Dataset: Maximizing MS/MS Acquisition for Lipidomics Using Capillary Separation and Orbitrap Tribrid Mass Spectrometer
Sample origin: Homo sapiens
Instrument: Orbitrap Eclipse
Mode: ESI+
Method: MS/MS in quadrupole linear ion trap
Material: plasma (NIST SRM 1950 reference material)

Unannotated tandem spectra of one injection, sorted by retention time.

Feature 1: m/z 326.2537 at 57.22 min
56.9540, 42.4
57.9710, 6.7
59.0110, 100.0
69.9020, 4.9
70.9880, 16.7
72.9401, 5.3
82.9440, 8.7
85.1010, 38.9
87.9410, 33.5
88.9580, 15.3
95.1321, 16.4
99.1020, 5.6
116.8390, 12.4
121.0120, 59.2
126.0961, 5.7
138.0020, 5.0
147.1301, 5.0
152.1380, 4.8
164.1691, 5.3
165.1011, 16.6
169.1990, 5.6
175.0730, 13.7
182.8600, 21.2
184.1431, 10.3
193.0390, 7.6
210.2481, 9.5
239.8401, 9.6
241.9711, 14.0
245.1531, 4.9
247.1710, 4.8
264.8960, 7.7
269.1220, 10.6
281.9390, 5.3
283.9270, 9.0
291.0591, 6.0
296.3060, 4.8

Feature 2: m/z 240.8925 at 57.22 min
54.9630, 27.5
56.9590, 57.9
69.0100, 24.8
72.9061, 18.5
81.0181, 24.5
83.0810, 28.4
85.0270, 19.8
90.9540, 13.6
93.0841, 14.6
94.9981, 16.2
97.0750, 22.4
99.0601, 15.4
100.0890, 11.5
105.0290, 47.8
109.0181, 37.5
111.1170, 19.3
114.0230, 26.9
117.0860, 14.0
121.1111, 17.0
123.0821, 16.6
125.1050, 22.1
143.1701, 12.9
145.0930, 14.4
148.9250, 16.4
153.1841, 11.4
153.9370, 15.9
156.9301, 40.5
159.0241, 19.8
163.0060, 27.3
167.0830, 16.3
185.0610, 18.3
197.0020, 100.0
199.1030, 30.1
212.8931, 48.5
217.9180, 21.3
223.1290, 87.4

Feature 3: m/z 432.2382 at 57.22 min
72.9970, 13.8
89.0580, 12.7
91.0681, 15.7
99.0140, 32.8
109.1070, 8.8
119.0590, 100.0
135.1150, 64.1
143.1530, 11.3
151.1940, 16.6
161.0231, 8.7
168.0440, 15.0
209.0850, 14.1
210.1180, 10.5
228.0241, 14.0
248.1521, 16.3
262.9980, 7.8
265.0870, 9.7
268.2040, 8.6
271.0600, 19.2
292.9711, 8.4
295.1320, 7.5
312.2050, 10.3
317.1470, 9.8
324.9120, 11.3
327.1160, 9.4
329.1490, 8.7
330.3720, 8.9
336.6560, 8.1
344.7890, 10.3
359.7570, 16.4
361.2331, 16.4
361.8671, 48.9
369.9451, 8.5
372.1861, 10.1
397.1080, 14.8
413.8271, 9.9

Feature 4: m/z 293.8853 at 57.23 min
56.9610, 28.7
58.9961, 32.2
76.8761, 12.2
87.0370, 13.1
101.0860, 54.9
102.0060, 100.0
115.0460, 15.8
131.1231, 13.2
132.0690, 10.3
148.9280, 20.9
154.8430, 11.8
156.9971, 80.0
157.9171, 15.1
161.0470, 44.4
164.0490, 19.7
171.1390, 53.8
175.0710, 10.9
183.1430, 14.2
192.1070, 33.7
198.8620, 13.9
202.2560, 11.1
202.8950, 24.0
206.0740, 20.7
220.0401, 11.6
221.1110, 69.6
222.2810, 9.7
225.8040, 10.2
230.8240, 9.3
234.8600, 12.5
238.1760, 21.5
244.1360, 10.1
248.8480, 9.6
265.8750, 13.8
270.9250, 12.9
276.0980, 17.2
288.7040, 10.6

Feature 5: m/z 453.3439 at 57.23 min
70.0121, 20.1
87.8970, 10.5
92.0261, 8.2
109.1280, 12.1
120.9721, 10.4
133.1681, 8.1
183.2050, 9.4
197.0680, 8.2
203.9460, 11.5
209.2160, 10.1
211.1160, 26.0
213.9710, 10.0
216.8080, 7.8
223.2050, 10.2
225.0330, 17.0
226.2310, 20.7
226.7710, 16.5
247.9180, 8.0
257.0950, 12.6
265.0300, 16.5
276.9970, 29.3
302.8791, 14.0
307.0770, 13.9
316.7330, 10.6
331.8921, 16.2
336.3250, 46.1
337.2540, 8.2
349.2530, 14.8
357.2390, 17.2
366.8580, 14.5
369.3040, 12.0
409.9701, 11.0
411.0590, 25.3
418.1431, 17.8
435.2500, 100.0
436.0881, 11.2

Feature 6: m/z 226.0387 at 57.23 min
54.9720, 100.0
56.9740, 3.0
69.0660, 2.7
73.0461, 21.5
83.0871, 48.9
84.9601, 6.2
95.1251, 2.6
100.1030, 2.6
107.0270, 2.0
111.0861, 2.2
121.0470, 3.1
123.0990, 2.8
125.0320, 2.3
209.0580, 2.6

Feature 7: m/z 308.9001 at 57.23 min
56.9650, 11.8
58.9181, 100.0
113.0141, 2.1
117.0200, 6.4
123.0820, 7.4
125.1660, 3.2
127.0920, 2.5
136.9940, 4.4
207.2251, 2.5
223.1480, 2.1
246.9040, 3.8
249.0220, 2.4
263.0720, 3.5
280.8750, 2.2
291.0800, 5.9

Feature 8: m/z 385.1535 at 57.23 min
56.9690, 11.7
71.1020, 20.3
73.0581, 16.3
91.0871, 15.0
99.1151, 5.5
101.0240, 30.6
111.0730, 52.1
128.9940, 100.0
146.9991, 59.1
161.9190, 16.6
167.9560, 7.1
220.9291, 7.1
222.1910, 6.0
224.2410, 5.5
225.0771, 6.3
226.0420, 21.0
227.0770, 17.6
228.0050, 23.3
229.2120, 7.9
229.9760, 9.6
237.0811, 6.8
239.9721, 7.0
241.1310, 11.9
241.7300, 6.2
242.0550, 6.2
246.0930, 5.7
247.0941, 16.9
265.0100, 7.7
284.9800, 24.4
285.3540, 6.2
298.1841, 5.5
299.0471, 6.5
301.1011, 8.1
341.8800, 5.6
355.0140, 22.7
355.3381, 8.9

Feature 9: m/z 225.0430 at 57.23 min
44.9710, 10.0
58.9441, 15.2
73.0100, 37.5
73.9461, 25.3
75.0080, 8.4
75.9610, 8.4
78.0240, 24.4
86.0731, 35.0
91.0510, 34.9
92.1100, 36.5
94.0601, 8.4
95.1170, 16.9
99.0531, 15.2
99.9980, 20.6
105.0621, 15.8
109.8871, 15.4
116.9370, 12.1
121.1000, 23.0
122.0620, 36.4
129.9820, 17.6
137.8651, 8.8
140.0490, 84.4
142.0821, 16.4
146.9761, 9.2
148.9880, 72.0
150.0031, 100.0
155.9960, 9.2
165.1431, 9.7
166.0221, 9.1
167.8400, 20.2
168.1760, 17.9
177.9711, 19.6
180.1471, 10.3
195.9300, 22.7
206.1990, 23.2
210.2350, 16.6

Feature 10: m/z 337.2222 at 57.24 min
56.9821, 100.0
58.9060, 77.2
67.0211, 22.2
83.9030, 18.6
87.0091, 90.1
95.0261, 40.8
100.9541, 23.6
102.9470, 13.7
105.0321, 23.2
109.0381, 63.4
120.1200, 42.1
123.0661, 17.1
137.0611, 43.9
149.1521, 37.4
151.0501, 21.4
157.1501, 17.3
166.9651, 19.4
167.9011, 14.4
178.9370, 34.4
204.1500, 14.8
207.1200, 20.9
222.0460, 20.8
234.8951, 21.5
249.7610, 30.7
258.9881, 29.6
261.2460, 16.8
267.2230, 32.6
277.0550, 34.6
279.1650, 26.6
289.2030, 17.6
295.3551, 52.0
300.7730, 17.6
303.0881, 20.2
308.8160, 43.1
309.1390, 45.8
318.7910, 64.0

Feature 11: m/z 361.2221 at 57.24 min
57.0091, 24.3
69.9940, 10.3
71.0750, 12.7
73.0530, 20.3
81.0750, 36.7
95.0161, 18.2
98.9530, 46.6
101.0370, 22.6
114.0610, 15.6
120.9640, 12.7
123.1560, 15.4
128.9630, 100.0
135.1190, 10.9
145.0700, 10.6
156.8470, 23.6
162.0070, 11.9
163.0850, 34.7
163.9680, 39.4
178.9920, 20.5
185.0371, 53.5
195.0700, 21.1
203.0000, 24.1
209.1030, 17.0
210.2141, 11.1
211.1311, 24.7
220.1170, 27.3
227.0771, 15.5
234.1990, 10.4
249.9910, 11.4
269.2060, 12.2
287.2140, 10.8
290.0891, 15.7
307.9350, 10.9
315.9140, 12.7
333.0180, 26.0
343.3411, 70.7

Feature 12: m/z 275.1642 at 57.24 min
56.9040, 55.1
71.0291, 40.1
81.0291, 57.5
85.0310, 21.5
87.0560, 19.4
89.0640, 23.6
105.0531, 77.2
107.0731, 95.4
109.0170, 42.5
128.9610, 37.9
132.9590, 44.4
135.0100, 49.2
138.9970, 33.1
147.0600, 27.1
149.1230, 58.9
157.0340, 26.0
159.1020, 37.4
161.1551, 37.7
162.9790, 20.8
172.9530, 35.0
175.0950, 36.1
177.0911, 29.6
183.1591, 16.5
185.0010, 16.8
187.1670, 28.7
188.8760, 19.2
191.1970, 20.2
197.1960, 30.7
199.1631, 20.7
200.9910, 32.7
203.0650, 25.6
205.1251, 23.8
215.1600, 41.2
229.2270, 29.0
233.8410, 21.1
257.0870, 100.0

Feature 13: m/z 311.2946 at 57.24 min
56.9200, 5.4
68.9380, 2.5
71.0270, 2.4
73.0731, 21.0
82.9510, 2.2
91.0400, 19.8
101.0541, 2.2
221.0201, 70.1
225.1090, 46.4
227.0710, 7.4
239.1230, 100.0
311.2910, 4.3

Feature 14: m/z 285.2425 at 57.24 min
54.9890, 13.9
56.9711, 32.5
62.9791, 8.3
71.0110, 19.3
81.0111, 7.4
83.0120, 13.6
85.0270, 15.9
89.0640, 10.7
95.0580, 7.1
99.0380, 38.0
109.0361, 15.6
111.9760, 13.5
116.8740, 17.3
122.9740, 8.6
124.9230, 8.2
129.9590, 7.4
132.0501, 9.4
134.0691, 7.5
141.9870, 26.8
143.0251, 22.6
143.8930, 9.2
157.8350, 8.7
159.9411, 100.0
160.9910, 8.8
169.8370, 15.0
170.1870, 11.5
171.8490, 9.7
188.0130, 12.0
216.0240, 59.2
225.1450, 9.4
233.9300, 7.3
241.0421, 8.8
243.0840, 8.8
243.9450, 8.7
268.9351, 42.1
271.2030, 7.1

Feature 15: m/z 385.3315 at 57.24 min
73.0260, 12.5
91.0020, 15.3
99.0440, 8.1
148.9901, 17.7
159.9950, 6.4
167.0100, 19.7
169.9620, 2.6
171.9390, 3.3
215.9760, 3.6
221.0791, 40.6
225.0811, 100.0
227.0000, 15.1
228.9681, 2.1
238.9210, 52.9
244.0140, 7.2
281.1450, 2.9
295.0430, 14.4
299.0130, 24.5
313.0031, 3.9

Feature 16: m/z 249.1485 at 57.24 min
54.9541, 5.8
56.9580, 41.4
59.0160, 20.6
67.0310, 6.7
68.9690, 4.1
80.9470, 7.0
86.0210, 15.5
87.0561, 5.5
90.9441, 3.7
105.1061, 5.2
106.9881, 8.8
109.0690, 14.1
112.0060, 4.6
115.1560, 4.4
118.0321, 40.6
119.0301, 6.9
122.0150, 4.5
123.1550, 5.8
128.9810, 4.7
134.9650, 14.9
136.9820, 17.2
146.9380, 5.3
149.0990, 12.5
149.9740, 3.9
151.0390, 6.9
159.9810, 8.1
161.0730, 100.0
171.0141, 5.8
175.1421, 11.6
189.1561, 11.5
190.9830, 4.5
193.1351, 72.0
203.1000, 11.9
212.9990, 5.8
221.1351, 6.8
231.0481, 10.2

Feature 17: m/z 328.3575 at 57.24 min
56.9120, 9.6
59.9341, 2.2
67.0241, 2.5
71.0530, 4.8
73.0190, 9.6
83.0900, 3.0
85.0081, 3.3
91.1000, 5.7
97.0351, 3.0
98.9370, 3.5
100.0290, 3.0
108.9720, 2.4
111.1081, 6.3
119.1301, 2.3
152.9691, 6.6
154.0811, 2.9
208.9851, 3.1
210.8590, 2.6
221.1450, 74.4
225.0700, 28.9
227.0160, 5.0
229.1250, 3.0
230.1231, 3.0
232.8600, 3.5
238.9970, 100.0
251.1350, 5.1
283.8050, 2.6
286.0450, 2.3
310.2520, 3.4

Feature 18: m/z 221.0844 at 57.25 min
57.0271, 2.1
58.9930, 2.1
72.9631, 17.6
75.0750, 5.6
92.0831, 3.6
93.0981, 10.4
109.0880, 2.8
120.9880, 4.6
134.9731, 2.1
149.0110, 100.0
163.1920, 2.2
177.0051, 7.1
205.1561, 2.8
209.0620, 5.0

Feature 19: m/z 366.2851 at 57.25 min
56.9211, 100.0
59.0270, 78.9
81.0991, 10.3
89.0720, 7.3
93.1140, 7.6
99.0521, 14.5
101.0271, 77.7
108.9581, 8.4
115.8941, 7.2
120.1150, 10.4
128.1220, 8.4
157.1120, 76.8
161.0191, 8.4
165.0871, 15.4
172.1290, 7.3
175.0530, 9.4
176.0500, 7.1
199.1290, 7.0
202.0401, 7.7
224.2861, 22.8
226.1371, 24.4
230.9410, 11.4
237.0411, 13.4
240.0750, 30.2
242.7790, 11.7
257.2350, 8.9
261.1160, 8.9
262.9050, 7.0
274.0790, 9.6
298.1681, 9.8
313.8520, 9.7
324.1170, 18.6
330.0010, 7.5
342.0040, 13.8
348.1011, 15.3
348.8791, 11.6

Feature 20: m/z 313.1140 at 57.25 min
54.9631, 68.7
56.9681, 4.9
78.9970, 5.1
80.9960, 37.7
91.0540, 100.0
92.0351, 58.4
99.0580, 8.4
100.0800, 2.6
107.1480, 2.2
148.9760, 44.6
149.9740, 33.8
153.1361, 2.9
225.0851, 84.2
226.0970, 4.9

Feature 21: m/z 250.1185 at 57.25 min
42.9071, 25.6
56.9120, 62.1
59.0600, 35.9
60.0360, 19.0
69.0620, 25.4
71.0331, 19.4
79.0051, 54.4
80.9971, 30.1
84.0321, 11.7
86.0350, 16.5
97.0731, 13.2
101.0530, 71.0
113.9400, 17.0
117.9500, 35.5
118.9920, 21.0
124.0380, 17.3
134.1241, 39.9
136.0021, 14.6
138.1480, 14.0
140.8560, 14.3
161.0281, 55.8
162.0421, 57.0
165.9150, 27.5
166.8341, 26.4
167.8350, 19.0
176.0730, 10.8
193.1340, 10.8
193.9570, 66.5
203.0281, 22.7
203.9450, 25.9
204.7761, 14.2
205.9480, 100.0
222.0520, 52.5
223.9100, 9.2
229.1201, 11.2
231.9340, 69.6

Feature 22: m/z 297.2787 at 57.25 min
54.9190, 25.1
56.9201, 17.5
68.9490, 10.5
71.0841, 6.4
73.0451, 26.7
74.9371, 10.9
81.0270, 14.9
83.0250, 4.7
85.0720, 6.0
87.1050, 2.3
91.0041, 19.6
92.0620, 4.0
92.9800, 6.1
95.0391, 2.2
97.1110, 7.4
98.9501, 3.1
107.0600, 3.1
109.0680, 2.6
111.1440, 4.5
121.0291, 2.4
208.9250, 4.8
224.9861, 33.2
225.9570, 27.6
227.0251, 100.0
228.9700, 14.2
237.2371, 2.9
267.2160, 3.2
268.9130, 2.2
278.9020, 2.5
281.0201, 12.5
282.7650, 5.5
283.1360, 11.4

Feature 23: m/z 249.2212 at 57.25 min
40.9780, 4.3
56.9861, 34.2
59.0100, 27.6
81.0851, 8.0
86.0531, 30.4
95.0680, 9.9
97.1130, 5.3
104.9830, 13.6
109.0660, 8.1
118.0991, 63.1
118.9740, 10.2
120.8770, 17.2
122.0361, 6.4
122.9801, 8.0
131.1231, 4.1
133.1570, 11.6
135.1040, 11.2
136.9930, 12.3
142.0551, 10.4
146.9541, 6.9
148.9860, 8.2
156.9610, 7.7
161.0000, 100.0
162.0251, 6.4
163.0750, 5.2
164.8570, 5.0
174.8721, 7.1
184.9600, 5.9
187.0580, 4.6
189.0991, 12.0
193.1670, 87.5
203.0200, 8.0
212.8270, 4.2
213.1580, 6.3
230.8660, 6.1
231.1730, 7.6

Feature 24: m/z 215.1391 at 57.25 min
54.9790, 34.6
56.9380, 16.6
69.0131, 10.7
71.0120, 10.0
72.0620, 5.0
72.9031, 12.7
74.0511, 8.9
81.0191, 29.9
82.9851, 7.9
84.8791, 6.2
92.9690, 8.4
95.0780, 22.4
97.1220, 10.9
99.0330, 22.7
100.0860, 100.0
101.0810, 11.0
105.0370, 7.9
109.0730, 14.6
111.0271, 16.4
119.1130, 10.5
121.0591, 74.0
123.0280, 10.3
127.0440, 11.2
128.0891, 41.9
131.0441, 8.6
139.9380, 5.4
142.0470, 5.2
151.0450, 7.3
158.9940, 10.2
173.1551, 8.6
174.8930, 8.3
176.8311, 8.2
180.0010, 30.6
187.0891, 9.4
197.0930, 17.1
198.1590, 5.4

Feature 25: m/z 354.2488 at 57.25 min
56.9980, 6.5
58.8871, 47.7
70.9751, 12.5
82.9890, 7.4
86.9530, 100.0
87.9530, 21.0
91.0660, 12.0
99.0301, 10.4
100.0320, 18.1
101.0500, 12.8
101.9211, 4.0
103.0851, 48.0
105.0421, 8.0
113.1230, 4.0
163.8500, 4.4
176.0190, 5.4
179.9820, 7.8
202.8800, 8.0
205.1380, 4.9
207.0201, 8.7
210.1690, 10.0
223.8540, 9.6
226.2230, 4.8
230.0201, 6.3
235.0570, 4.9
240.0560, 5.3
256.1160, 6.9
262.1520, 5.3
269.9111, 6.9
293.9390, 8.5
298.0490, 4.3
319.2610, 4.5
325.9151, 5.4
328.0321, 4.4
336.3560, 17.0
339.1300, 4.2

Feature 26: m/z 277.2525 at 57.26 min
54.9280, 3.7
95.0630, 5.3
97.0970, 4.8
99.0770, 7.3
105.0631, 7.2
107.0351, 6.7
119.0470, 4.9
123.0020, 6.9
129.1100, 6.6
133.0580, 17.7
135.9790, 5.0
144.9700, 3.8
147.0120, 3.6
151.0351, 3.6
157.0100, 29.5
159.0810, 27.1
161.1480, 12.1
163.1570, 6.5
165.0111, 10.8
171.2110, 4.3
173.2080, 6.0
175.2160, 8.2
176.8560, 8.6
179.2131, 9.2
183.1830, 9.6
184.8450, 3.4
193.1060, 3.6
203.0471, 3.3
217.0950, 12.9
221.0930, 26.0
227.1180, 3.3
231.9870, 3.5
235.1130, 100.0
249.0750, 3.4
259.1930, 9.6
261.0530, 3.9

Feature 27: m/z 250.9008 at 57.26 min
56.9851, 11.2
59.0081, 100.0
77.0020, 3.8
85.0251, 3.2
85.9640, 2.7
95.0760, 15.1
98.8880, 24.8
113.0961, 2.7
117.1350, 4.8
120.0400, 8.7
148.9760, 26.7
152.9510, 15.0
158.9220, 2.5
162.9651, 3.0
168.9651, 2.8
175.0920, 3.3
177.0460, 3.1
191.1090, 3.6
193.1660, 2.5
205.1301, 2.4
215.1020, 2.5
218.0110, 2.2
223.1821, 2.0
227.9100, 5.7
228.2830, 3.1
232.8651, 8.3
233.1881, 8.7

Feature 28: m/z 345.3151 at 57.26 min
56.9040, 31.9
73.9191, 11.1
90.9940, 13.8
99.0550, 10.2
102.1320, 17.8
105.0731, 19.3
109.0450, 32.0
123.0280, 10.6
124.9380, 10.0
134.8251, 17.0
140.0020, 9.4
152.9631, 14.1
162.9070, 13.0
172.0330, 8.8
174.9971, 9.8
176.9870, 20.0
189.0091, 16.1
200.2070, 9.7
200.8520, 11.5
203.1030, 18.5
203.9081, 17.7
207.0560, 9.9
215.0960, 40.6
221.9800, 100.0
228.1650, 19.1
241.0831, 20.7
252.9021, 13.0
255.0261, 12.8
263.8680, 10.1
271.1620, 13.1
284.8300, 12.7
287.0720, 9.5
289.3410, 16.9
327.2620, 19.1
328.2620, 25.0
328.9770, 14.2

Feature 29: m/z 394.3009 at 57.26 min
83.9511, 48.1
87.0000, 50.8
88.9670, 27.4
96.9170, 44.6
99.0270, 37.8
120.1150, 77.8
129.0130, 41.2
142.0030, 38.2
146.9970, 31.6
148.0180, 23.0
149.0380, 38.9
150.8790, 39.2
174.8510, 34.7
195.1910, 24.7
198.9230, 24.9
202.0021, 100.0
215.9340, 27.1
221.8260, 23.7
224.2060, 48.7
227.9190, 24.6
232.1460, 28.4
238.9670, 37.6
244.9090, 29.1
245.2470, 34.0
252.8760, 44.8
270.9780, 63.5
274.7970, 29.8
276.9290, 25.9
312.1671, 23.3
328.3770, 24.8
331.0120, 24.8
331.3400, 32.5
334.0491, 34.0
365.6980, 41.9
366.0190, 55.7
366.3750, 69.9

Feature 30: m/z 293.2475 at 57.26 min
56.9141, 21.7
58.9870, 26.1
70.8870, 2.4
81.0131, 2.8
91.1240, 2.6
101.0981, 100.0
102.1361, 6.1
105.0151, 3.0
107.0510, 2.3
109.0121, 6.2
111.0740, 5.1
120.9860, 5.3
123.1410, 15.2
127.0511, 2.7
131.1540, 2.3
136.1780, 2.9
137.1020, 4.8
143.0350, 2.6
149.0331, 11.8
152.9520, 3.2
154.9780, 2.3
159.1341, 6.7
163.2050, 2.2
173.1621, 4.9
180.9400, 6.7
193.1910, 4.8
201.8830, 10.0
205.0250, 2.7
209.1381, 3.3
219.1920, 2.8
222.1301, 2.6
233.2281, 2.7
237.2430, 8.1
245.2261, 2.3
257.1541, 4.6
275.1110, 4.5

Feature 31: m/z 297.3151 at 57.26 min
54.8920, 80.7
57.0671, 50.2
57.9581, 22.8
68.9521, 32.4
70.9000, 48.0
72.9971, 47.0
74.9130, 25.6
81.0650, 27.0
82.0731, 19.4
87.0350, 35.2
92.0411, 27.5
92.9920, 22.6
99.0250, 86.1
122.8930, 16.9
124.9540, 38.5
182.0680, 48.0
188.9441, 31.2
202.1400, 22.2
211.1760, 21.4
212.2251, 29.9
216.0110, 19.0
220.8161, 22.8
226.0150, 78.8
226.7610, 15.7
227.1770, 65.1
228.0550, 100.0
228.8451, 20.7
230.0930, 37.3
238.1380, 54.9
243.9370, 16.5
256.1940, 27.7
267.7371, 20.9
280.0561, 22.8
281.9041, 24.7
282.7461, 16.5
283.8210, 46.7

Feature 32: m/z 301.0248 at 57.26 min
54.9220, 15.4
94.9710, 7.4
99.1010, 9.6
101.1331, 5.3
111.0090, 8.2
112.9741, 18.5
126.0400, 10.3
128.9610, 9.7
132.9530, 7.6
145.0691, 5.6
147.0830, 8.7
158.9401, 6.6
159.8860, 6.5
167.0730, 5.5
181.0330, 6.8
210.8520, 19.0
213.1241, 11.3
214.9550, 31.5
215.8470, 34.7
217.0870, 5.2
227.1560, 10.7
228.9700, 6.4
236.8391, 5.7
241.1270, 10.6
241.9770, 100.0
242.7501, 5.3
247.0441, 5.9
255.0120, 76.1
257.0000, 8.9
257.8990, 6.1
258.9141, 8.9
259.9410, 40.4
272.8761, 13.6
282.9040, 17.7
283.3050, 9.2
284.3181, 6.9

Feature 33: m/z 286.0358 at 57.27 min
54.9991, 3.0
56.9230, 15.6
68.9310, 3.4
71.0311, 7.9
84.9640, 8.9
85.9550, 8.8
95.0861, 3.5
99.0011, 4.1
111.8520, 3.1
114.0500, 6.4
116.9201, 3.5
124.9201, 4.2
131.0431, 3.5
144.9041, 42.5
159.9550, 14.6
161.0210, 43.6
161.9410, 3.3
162.9691, 81.9
170.9941, 15.2
173.0790, 11.3
178.9160, 8.6
188.1000, 2.9
199.1110, 3.7
215.0611, 6.6
217.0070, 49.5
219.0161, 100.0
225.9260, 7.3
235.0011, 11.6
241.2421, 3.4
243.9261, 15.3
244.9711, 41.2
250.7930, 3.9
258.1411, 3.6
262.9820, 23.5
267.9420, 4.9
270.0000, 15.6

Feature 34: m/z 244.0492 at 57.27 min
55.0111, 41.0
58.0731, 7.5
73.0250, 12.6
83.0620, 60.9
84.8720, 21.4
102.9750, 9.8
111.9950, 31.0
113.9340, 3.6
115.9040, 5.4
116.8680, 6.1
129.9360, 16.1
131.0280, 2.4
131.9700, 16.3
134.0260, 5.5
141.9611, 7.1
157.9021, 18.9
160.0020, 100.0
161.1000, 2.3
161.9570, 6.1
167.9691, 2.7
170.0141, 9.3
177.9200, 5.8
185.9250, 2.8
188.0420, 8.2
213.8860, 9.2
215.9590, 37.0
226.0520, 9.2
232.0400, 5.0
233.8510, 11.5

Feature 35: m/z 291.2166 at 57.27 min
57.9310, 24.8
58.9481, 100.0
68.9690, 35.0
82.9320, 44.9
85.0150, 51.7
95.0561, 36.4
96.9671, 24.4
100.9390, 49.0
109.0730, 36.1
114.9580, 46.6
121.1320, 81.1
122.9120, 94.2
133.0910, 30.9
137.0740, 51.6
145.1260, 43.7
151.0690, 52.5
157.0120, 39.5
158.9540, 35.8
160.8980, 29.5
163.0690, 48.6
171.0420, 24.2
173.2150, 25.3
175.1711, 50.3
175.8831, 27.7
179.1350, 73.4
192.9931, 53.6
196.8621, 53.7
205.9260, 41.5
217.1141, 40.9
218.9650, 44.8
220.9810, 26.4
221.7670, 27.7
231.0830, 41.7
235.2040, 38.9
245.2080, 33.5
273.2480, 61.5

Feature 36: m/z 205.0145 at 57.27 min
42.9600, 5.1
55.0370, 12.6
56.9741, 20.3
69.0230, 6.7
77.9560, 8.3
80.9580, 3.8
83.1200, 6.0
84.9651, 5.4
86.9320, 25.9
91.0230, 6.1
93.0130, 8.9
95.0190, 4.9
101.0261, 54.2
105.0080, 10.0
106.9650, 9.6
108.9940, 8.1
117.0050, 15.6
117.9490, 12.7
119.0860, 23.5
121.0350, 22.6
122.9831, 25.0
124.0081, 17.8
131.0931, 6.5
133.0600, 4.3
134.0410, 3.6
135.0451, 14.9
135.9000, 8.0
140.0920, 5.9
140.9950, 5.0
144.9290, 8.3
145.9721, 4.2
147.0841, 6.0
148.9991, 100.0
158.8941, 4.9
162.9950, 14.6
187.1550, 23.1

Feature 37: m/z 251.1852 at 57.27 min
56.9601, 39.2
58.9280, 100.0
60.0170, 33.9
82.9210, 7.0
84.9720, 12.3
86.0330, 9.2
86.9001, 13.0
98.8921, 31.4
101.0860, 24.1
110.0271, 10.9
117.8900, 8.6
137.8221, 6.7
139.8811, 13.4
149.1410, 36.6
150.0221, 26.5
151.0391, 8.3
152.8251, 7.6
154.0350, 7.2
163.1681, 19.6
164.0090, 9.8
179.8240, 8.7
180.1610, 14.8
192.2080, 7.0
196.0970, 55.6
197.8190, 14.4
206.1360, 11.9
208.0741, 20.6
210.2021, 6.7
216.8360, 6.7
219.9080, 7.3
224.1470, 26.3
228.0841, 8.3
229.1950, 17.1
233.9750, 8.6
234.2860, 24.7
235.1791, 77.0

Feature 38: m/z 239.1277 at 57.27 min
55.0770, 4.3
56.9511, 17.4
58.9461, 5.8
68.9020, 5.4
73.0910, 38.0
81.0540, 4.2
83.0470, 6.7
85.1200, 5.7
89.0701, 23.5
90.9781, 51.6
95.0750, 6.4
97.0260, 5.6
98.9001, 3.3
105.0290, 21.1
109.0060, 5.9
119.0950, 2.8
122.0781, 2.7
123.0671, 12.6
127.0771, 3.0
133.0291, 4.3
137.0521, 5.4
146.8090, 3.9
149.0450, 5.8
151.0941, 4.2
153.1110, 2.6
159.9970, 4.0
163.0261, 5.6
165.0001, 3.2
183.1710, 2.5
193.1660, 3.3
197.1581, 7.2
211.1480, 8.7
215.8000, 3.2
216.1090, 2.8
221.0660, 100.0
221.9681, 3.4

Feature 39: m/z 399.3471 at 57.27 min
55.0001, 15.8
57.0051, 100.0
57.9580, 23.8
69.8820, 12.8
70.9640, 77.2
83.0730, 37.0
83.9781, 14.0
85.1170, 28.9
88.1120, 75.4
95.0780, 16.7
99.0510, 18.3
101.1350, 52.1
102.0220, 17.8
110.9530, 44.5
112.1150, 12.9
127.0590, 26.3
129.0091, 51.8
142.8490, 20.9
146.9601, 23.4
198.9151, 64.2
200.0050, 58.9
209.1591, 14.6
214.9480, 31.0
240.9440, 28.3
255.2010, 12.3
257.9331, 25.9
258.9720, 43.3
267.2281, 34.3
276.7960, 15.1
299.2101, 16.5
300.1700, 43.5
309.1150, 13.2
355.2310, 12.9
356.8881, 19.9
372.0070, 18.1
383.1501, 15.5

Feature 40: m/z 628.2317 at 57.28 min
72.9541, 11.8
91.0090, 11.4
133.0010, 11.4
149.1261, 15.3
167.1681, 18.9
169.0190, 10.9
220.7820, 15.1
221.0970, 34.5
221.9350, 50.2
223.0110, 100.0
224.0620, 22.2
225.2360, 27.6
226.9470, 37.9
228.1471, 36.8
229.0490, 14.6
239.0350, 75.0
240.1690, 25.0
240.8610, 48.6
241.1640, 59.6
242.1511, 25.2
269.1030, 15.4
285.0430, 14.6
295.0910, 19.3
297.0050, 36.0
298.9630, 28.7
299.9400, 15.6
301.1100, 19.1
341.2110, 19.5
348.1711, 15.4
355.1180, 11.2
357.0490, 16.5
371.1390, 27.1
376.0000, 11.5
489.3061, 18.6
535.3561, 24.3
552.6390, 14.0
